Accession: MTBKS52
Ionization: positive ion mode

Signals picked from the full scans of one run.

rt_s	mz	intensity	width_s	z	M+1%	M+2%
816	156.990	6.1e0	3	-	-	-
817	531.248	1.3e1	4	-	-	-
817	300.973	9.7e0	5	-	-	-
817	100.020	1.4e1	4	-	-	-
817	142.990	1.4e1	4	-	-	-
817	987.456	1.3e1	8	-	-	-
817	1022.386	6.1e0	5	-	-	-
818	965.464	3.1e1	6	-	-	-
818	113.971	1.9e1	7	-	-	-
818	1019.352	7.1e0	7	-	-	-
819	542.162	1.6e1	4	-	-	-
819	507.223	1.2e1	3	-	-	-
819	102.132	6.1e0	4	-	-	-
819	113.019	2.9e1	14	-	-	-
819	578.152	2.0e1	3	-	-	-
819	101.012	9.1e0	5	-	-	-
820	140.999	3.5e1	2	-	-	-
820	184.988	5.2e1	4	-	-	-
820	483.242	4.9e1	5	-	-	-
820	506.227	4.1e1	8	-	-	-
820	448.236	3.7e1	4	-	-	-
820	182.963	3.1e1	5	-	-	-
820	256.903	8.1e0	5	-	-	-
820	125.973	7.3e0	6	-	-	-
820	1023.371	6.1e0	5	-	-	-
821	302.969	3.9e1	5	-	-	-
821	290.602	3.0e1	4	-	-	-
821	313.889	1.1e1	9	-	-	-
822	245.879	1.7e1	5	-	-	-
822	153.959	7.1e0	4	-	-	-
823	111.524	5.2e1	68	-	-	-
823	506.219	2.1e1	3	-	-	-
823	144.987	1.2e1	4	-	-	-
824	685.070	7.1e0	5	-	-	-
824	336.313	2.9e1	8	-	-	-
824	145.960	2.5e1	10	-	-	-
825	715.129	6.1e0	6	-	-	-
825	101.015	1.1e1	3	-	-	-
825	130.966	6.1e0	4	-	-	-
827	101.076	2.0e1	7	-	-	-
827	143.963	5.8e1	27	-	-	-
827	165.991	1.6e1	5	-	-	-
828	243.877	3.9e1	4	-	-	-
828	113.969	1.5e1	10	-	-	-
829	140.998	4.2e1	10	-	-	-
829	115.969	3.7e1	22	-	-	-
829	100.019	2.1e1	10	-	-	-
829	452.379	1.0e1	6	-	-	-
830	590.531	7.1e0	3	-	-	-
830	927.147	6.1e0	3	-	-	-
830	114.020	1.3e1	4	-	-	-
831	101.078	2.1e1	4	-	-	-
831	101.013	1.1e1	5	-	-	-
832	102.130	7.1e0	3	-	-	-
832	113.019	2.8e1	4	-	-	-
833	311.245	2.0e1	3	-	-	-
833	241.879	1.8e1	6	-	-	-
833	610.595	8.1e0	4	-	-	-
833	158.964	2.2e1	9	-	-	-
833	634.602	1.0e1	3	-	-	-
834	223.988	2.4e1	3	-	-	-
834	154.995	7.5e0	2	-	-	-
834	100.963	8.6e0	4	-	-	-
835	243.882	4.3e1	8	-	-	-
835	466.426	7.1e0	3	-	-	-
836	137.968	1.1e1	6	-	-	-
836	110.024	2.0e1	11	-	-	-
836	313.909	9.1e0	6	-	-	-
837	137.964	1.1e1	4	-	-	-
837	149.032	1.0e1	3	-	-	-
837	114.022	9.1e0	6	-	-	-
838	186.980	4.1e1	5	-	-	-
838	182.969	3.3e1	3	-	-	-
838	538.482	8.1e0	3	-	-	-
839	145.957	2.7e1	8	-	-	-
839	102.137	1.0e1	3	-	-	-
839	138.982	9.1e0	3	-	-	-
839	113.021	3.6e1	42	-	-	-
839	142.996	2.0e1	8	-	-	-
839	113.967	1.4e1	3	-	-	-
839	286.892	9.5e0	3	-	-	-
839	112.970	6.1e0	4	-	-	-
840	715.141	8.1e0	4	-	-	-
840	594.564	7.5e0	4	-	-	-
840	223.983	2.1e1	6	-	-	-
841	599.378	8.1e0	4	-	-	-
841	101.970	7.1e0	8	-	-	-
841	182.961	2.8e1	5	-	-	-
841	101.011	9.5e0	6	-	-	-
842	579.528	7.1e0	4	-	-	-
842	158.966	1.8e1	6	-	-	-
842	245.873	1.6e1	5	-	-	-
843	141.985	4.9e1	11	-	-	-
843	125.977	8.1e0	8	-	-	-
843	564.500	8.1e0	5	-	-	-
843	243.881	4.4e1	8	-	-	-
843	635.592	7.1e0	8	-	-	-
844	256.918	1.1e1	3	-	-	-
844	286.900	9.1e0	5	-	-	-
844	263.232	2.0e1	6	-	-	-
844	156.995	1.1e1	9	-	-	-
845	223.987	2.9e1	5	-	-	-
845	352.306	2.3e1	6	-	-	-
846	295.881	7.1e0	6	-	-	-
846	110.026	2.0e1	6	-	-	-
846	165.991	1.6e1	6	-	-	-
847	141.988	3.7e1	3	-	-	-
847	117.964	1.4e1	12	-	-	-
848	618.546	1.0e1	5	-	-	-
848	443.311	1.1e1	5	-	-	-
848	246.878	6.1e0	4	-	-	-
849	101.015	1.6e1	6	-	-	-
849	506.426	7.6e0	4	-	-	-
849	130.973	6.1e0	4	-	-	-
850	280.229	1.4e1	5	-	-	-
850	580.549	9.1e0	6	-	-	-
850	440.402	9.1e0	4	-	-	-
850	101.512	1.2e1	9	-	-	-
851	223.989	1.9e1	3	-	-	-
851	622.597	8.1e0	4	-	-	-
852	110.022	1.5e1	5	-	-	-
852	417.238	1.1e1	5	-	-	-
852	646.579	1.0e1	3	-	-	-
852	634.575	8.2e0	4	-	-	-
852	712.419	1.5e1	5	-	-	-
853	137.972	8.1e0	5	-	-	-
853	733.399	4.5e1	4	-	-	-
853	564.512	1.5e1	8	-	-	-
853	101.970	1.1e1	4	-	-	-
854	531.372	5.8e1	6	-	-	-
854	734.393	2.0e1	6	-	-	-
854	140.999	4.5e1	7	-	-	-
854	532.382	2.7e1	6	-	-	-
854	165.994	1.5e1	3	-	-	-
854	256.903	1.2e1	5	-	-	-
854	604.520	8.1e0	4	-	-	-
855	243.878	4.9e1	6	-	-	-
855	506.457	8.0e0	5	-	-	-
855	639.135	7.1e0	9	-	-	-
855	506.430	7.1e0	5	-	-	-
856	337.263	2.4e1	4	-	-	-
856	263.234	1.7e1	7	-	-	-
856	927.166	1.0e1	6	-	-	-
857	243.882	4.8e1	15	-	-	-
857	146.980	7.1e0	4	-	-	-
857	927.139	6.3e0	4	-	-	-
857	573.348	1.1e1	3	-	-	-
857	616.383	1.0e1	5	-	-	-
858	633.368	3.1e1	6	-	-	-
858	110.026	1.9e1	7	-	-	-
858	144.987	1.9e1	3	-	-	-
858	256.912	1.1e1	4	-	-	-
858	102.136	7.1e0	7	-	-	-
859	109.522	6.2e0	7	-	-	-
859	182.962	3.3e1	5	-	-	-
859	618.546	1.1e1	3	-	-	-
859	676.644	6.1e0	5	-	-	-
860	355.269	2.0e1	3	-	-	-
860	101.513	9.1e0	6	-	-	-
860	480.440	9.1e0	6	-	-	-
860	101.972	7.1e0	5	-	-	-
860	592.527	1.2e1	4	-	-	-
861	223.986	2.7e1	9	-	-	-
861	144.984	1.3e1	6	-	-	-
861	140.998	4.7e1	2	-	-	-
861	110.021	2.2e1	3	-	-	-
861	715.138	1.4e1	4	-	-	-
861	590.508	8.1e0	5	-	-	-
862	101.016	1.5e1	7	-	-	-
862	617.535	8.1e0	3	-	-	-
862	552.514	1.2e1	4	-	-	-
862	482.452	1.0e1	5	-	-	-
863	634.595	1.2e1	3	-	-	-
863	662.611	1.1e1	6	-	-	-
864	145.958	2.8e1	7	-	-	-
864	101.076	2.3e1	19	-	-	-
864	245.878	2.1e1	3	-	-	-
864	146.984	7.1e0	4	-	-	-
866	654.545	7.1e0	7	-	-	-
866	158.970	1.6e1	4	-	-	-
866	636.591	1.3e1	4	-	-	-
866	618.541	8.1e0	3	-	-	-
866	928.162	7.1e0	4	-	-	-
867	284.906	2.9e1	6	-	-	-
867	313.889	1.0e1	4	-	-	-
867	650.593	9.1e0	4	-	-	-
867	149.025	8.1e0	3	-	-	-
867	113.020	3.7e1	12	-	-	-
867	480.430	1.7e1	5	-	-	-
867	510.459	1.4e1	4	-	-	-
867	588.526	1.0e1	5	-	-	-
868	619.578	1.1e1	4	-	-	-
869	550.507	1.5e1	3	-	-	-
869	508.465	1.3e1	9	-	-	-
869	284.901	2.3e1	4	-	-	-
869	141.961	1.9e1	6	-	-	-
869	646.594	1.0e1	5	-	-	-
869	146.988	7.1e0	7	-	-	-
870	618.553	1.0e1	4	-	-	-
870	466.239	2.1e1	8	-	-	-
